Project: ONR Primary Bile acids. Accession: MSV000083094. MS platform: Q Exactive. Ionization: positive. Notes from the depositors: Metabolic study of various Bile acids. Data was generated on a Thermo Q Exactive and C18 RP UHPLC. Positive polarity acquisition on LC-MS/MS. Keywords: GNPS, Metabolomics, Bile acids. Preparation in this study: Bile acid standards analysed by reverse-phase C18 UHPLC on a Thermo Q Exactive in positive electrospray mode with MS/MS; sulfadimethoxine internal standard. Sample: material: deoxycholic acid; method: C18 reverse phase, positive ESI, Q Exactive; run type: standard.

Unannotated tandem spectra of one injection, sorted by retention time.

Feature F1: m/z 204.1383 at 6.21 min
|Product m/z|abundance|
|---:|---:|
|62.013|0.05|
|84.960|0.17|
|90.948|0.06|
|99.022|0.07|
|102.970|0.06|
|113.964|0.57|
|131.974|0.25|
|141.159|0.06|
|180.984|0.07|
|204.138|1.00|

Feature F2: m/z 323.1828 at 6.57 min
|Product m/z|abundance|
|---:|---:|
|91.865|0.09|
|94.056|0.06|
|211.057|0.29|
|214.827|0.07|
|235.130|0.09|
|265.105|0.20|
|323.182|1.00|

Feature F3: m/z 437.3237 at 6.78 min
|Product m/z|abundance|
|---:|---:|
|56.001|0.05|
|104.122|0.07|
|331.377|0.08|
|437.324|1.00|

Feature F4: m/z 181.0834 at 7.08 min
|Product m/z|abundance|
|---:|---:|
|56.965|0.27|
|97.991|0.09|
|98.961|0.06|
|116.002|0.05|
|116.972|1.00|
|117.970|0.10|
|123.042|0.08|
|139.988|0.33|
|140.068|0.24|
|181.085|0.05|

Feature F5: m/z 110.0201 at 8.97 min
|Product m/z|abundance|
|---:|---:|
|67.055|0.03|
|69.045|0.06|
|77.999|0.07|
|81.070|0.04|
|86.007|0.04|
|87.004|1.00|
|96.009|0.11|

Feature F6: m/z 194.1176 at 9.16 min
|Product m/z|abundance|
|---:|---:|
|58.066|0.17|
|76.037|0.07|
|80.005|0.05|
|135.044|0.83|
|194.116|1.00|

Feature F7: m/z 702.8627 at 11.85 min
|Product m/z|abundance|
|---:|---:|
|90.977|0.42|
|91.866|0.05|
|158.964|0.57|
|161.819|0.03|
|226.951|1.00|
|294.940|0.03|
|362.927|0.11|
|363.807|0.03|

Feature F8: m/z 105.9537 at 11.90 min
|Product m/z|abundance|
|---:|---:|
|60.987|0.08|
|62.930|0.04|
|64.928|1.00|
|65.026|0.12|
|65.941|0.04|
|66.034|0.07|
|78.997|0.14|
|80.115|0.03|
|97.008|0.53|
|99.003|0.05|
